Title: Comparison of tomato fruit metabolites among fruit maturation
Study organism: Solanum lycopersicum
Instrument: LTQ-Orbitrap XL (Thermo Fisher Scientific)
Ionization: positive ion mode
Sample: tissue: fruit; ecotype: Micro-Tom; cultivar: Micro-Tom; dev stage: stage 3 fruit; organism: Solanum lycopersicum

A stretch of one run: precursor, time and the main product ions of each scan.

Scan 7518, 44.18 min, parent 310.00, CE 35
(267.70 2) | (309.68 100)

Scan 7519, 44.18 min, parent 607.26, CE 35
(396.00 1) | (607.04 100)

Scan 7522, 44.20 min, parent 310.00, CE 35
(184.05 1) | (217.76 1) | (263.97 1) | (267.65 2) | (281.80 1) | (291.96 1) | (309.65 100)

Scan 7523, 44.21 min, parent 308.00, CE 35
(265.69 2) | (307.67 100)

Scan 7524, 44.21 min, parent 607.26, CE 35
(396.03 1) | (607.05 100)

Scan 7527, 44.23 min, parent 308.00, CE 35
(265.75 2) | (307.72 100)

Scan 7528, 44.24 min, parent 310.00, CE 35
(219.79 1) | (227.03 1) | (235.85 1) | (249.92 1) | (267.68 2) | (268.86 1) | (281.74 1) | (282.84 1) | (291.90 1) | (292.98 1) | (296.32 1) | (309.63 100)

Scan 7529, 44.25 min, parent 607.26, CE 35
(607.02 100)

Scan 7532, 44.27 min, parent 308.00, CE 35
(247.72 1) | (248.91 1) | (265.67 2) | (272.30 1) | (279.77 1) | (289.87 1) | (290.93 1) | (299.02 1) | (307.66 100)

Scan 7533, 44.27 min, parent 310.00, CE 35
(267.67 2) | (309.69 100)

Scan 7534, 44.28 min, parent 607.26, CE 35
(607.08 100)

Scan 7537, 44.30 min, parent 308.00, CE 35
(265.59 2) | (307.71 100)

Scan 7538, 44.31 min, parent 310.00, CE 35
(201.87 1) | (267.67 2) | (289.32 1) | (291.85 1) | (292.83 1) | (309.65 100)

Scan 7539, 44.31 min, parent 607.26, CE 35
(607.05 100)

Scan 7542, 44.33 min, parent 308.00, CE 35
(243.84 1) | (265.60 2) | (266.80 1) | (272.20 1) | (277.88 1) | (279.72 1) | (280.88 1) | (289.89 1) | (290.73 1) | (299.13 1) | (307.63 100)

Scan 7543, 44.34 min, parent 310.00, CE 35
(267.63 2) | (309.67 100)

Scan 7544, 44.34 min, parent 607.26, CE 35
(607.00 100)

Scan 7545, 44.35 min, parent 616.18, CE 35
(615.97 100)

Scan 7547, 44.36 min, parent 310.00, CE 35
(233.92 1) | (267.68 2) | (268.77 1) | (291.75 1) | (300.83 1) | (309.63 100)

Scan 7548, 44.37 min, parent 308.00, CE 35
(265.63 2) | (307.71 100)

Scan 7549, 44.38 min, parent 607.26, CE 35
(396.12 1) | (607.15 100)

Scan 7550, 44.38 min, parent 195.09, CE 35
(120.99 1) | (122.92 1) | (134.84 1) | (136.91 1) | (148.84 1) | (151.07 1) | (152.88 1) | (158.91 1) | (166.80 1) | (194.74 100)

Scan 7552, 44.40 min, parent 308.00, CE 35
(265.68 2) | (307.68 100)

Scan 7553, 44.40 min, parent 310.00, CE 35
(267.65 2) | (309.67 100)

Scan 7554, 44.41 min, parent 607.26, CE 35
(607.07 100)

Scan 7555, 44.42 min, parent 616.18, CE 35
(615.94 100)

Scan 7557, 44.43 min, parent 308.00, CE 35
(265.70 2) | (307.70 100)

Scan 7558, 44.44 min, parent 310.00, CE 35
(169.91 1) | (252.08 1) | (263.77 1) | (264.98 1) | (267.64 2) | (271.31 1) | (281.79 1) | (291.94 1) | (292.80 1) | (309.62 100)

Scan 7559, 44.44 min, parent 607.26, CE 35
(396.04 1) | (607.03 100)

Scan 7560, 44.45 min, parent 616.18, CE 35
(615.92 100)

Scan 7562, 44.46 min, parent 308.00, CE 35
(265.65 2) | (307.67 100)

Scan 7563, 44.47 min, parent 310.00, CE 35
(267.66 2) | (309.68 100)

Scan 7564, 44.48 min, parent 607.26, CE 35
(396.10 1) | (607.08 100)

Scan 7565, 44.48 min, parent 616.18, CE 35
(615.94 100)

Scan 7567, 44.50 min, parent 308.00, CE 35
(265.73 2) | (307.69 100)

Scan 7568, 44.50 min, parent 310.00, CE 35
(118.91 1) | (250.89 1) | (251.95 1) | (263.78 1) | (267.68 2) | (268.73 1) | (281.77 1) | (290.74 1) | (291.94 1) | (292.75 1) | (309.63 100)

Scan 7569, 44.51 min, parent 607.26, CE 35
(607.04 100)

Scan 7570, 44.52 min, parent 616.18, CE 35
(615.96 100)

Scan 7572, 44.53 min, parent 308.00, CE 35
(265.74 2) | (307.72 100)

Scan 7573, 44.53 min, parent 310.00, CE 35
(267.67 2) | (309.66 100)

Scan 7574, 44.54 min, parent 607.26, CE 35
(396.08 1) | (607.04 100)

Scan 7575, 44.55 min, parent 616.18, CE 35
(615.96 100)

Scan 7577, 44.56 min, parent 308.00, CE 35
(207.01 1) | (239.73 1) | (248.17 1) | (265.68 2) | (266.73 1) | (272.74 1) | (279.74 1) | (289.91 1) | (290.81 1) | (307.66 100)

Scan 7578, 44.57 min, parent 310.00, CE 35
(267.79 2) | (309.68 100)

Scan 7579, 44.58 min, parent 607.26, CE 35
(395.99 1) | (607.04 100)

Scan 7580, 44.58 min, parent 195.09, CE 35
(148.86 1) | (174.16 1) | (176.86 1) | (194.71 100)

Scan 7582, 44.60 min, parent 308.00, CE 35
(265.68 2) | (307.70 100)

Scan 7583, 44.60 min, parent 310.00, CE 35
(243.83 1) | (267.66 2) | (268.83 1) | (274.02 1) | (281.70 1) | (291.82 1) | (309.63 100)

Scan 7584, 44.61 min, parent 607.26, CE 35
(395.99 1) | (607.03 100)

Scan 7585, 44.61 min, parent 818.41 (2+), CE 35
(471.95 5) | (472.96 1) | (571.07 2) | (642.02 2) | (679.50 2) | (680.35 4) | (736.45 16) | (737.28 4) | (744.37 3) | (745.13 1) | (777.83 3) | (786.19 21) | (786.84 35) | (787.72 3) | (808.37 2) | (809.84 48) | (810.78 11) | (818.33 100) | (994.24 3) | (995.10 1) | (1065.17 4) | (1066.21 3) | (1164.26 7) | (1165.32 7) | (1166.30 2) | (1222.35 2) | (1358.43 4) | (1359.45 2)

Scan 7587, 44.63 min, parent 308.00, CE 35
(265.77 2) | (307.68 100)
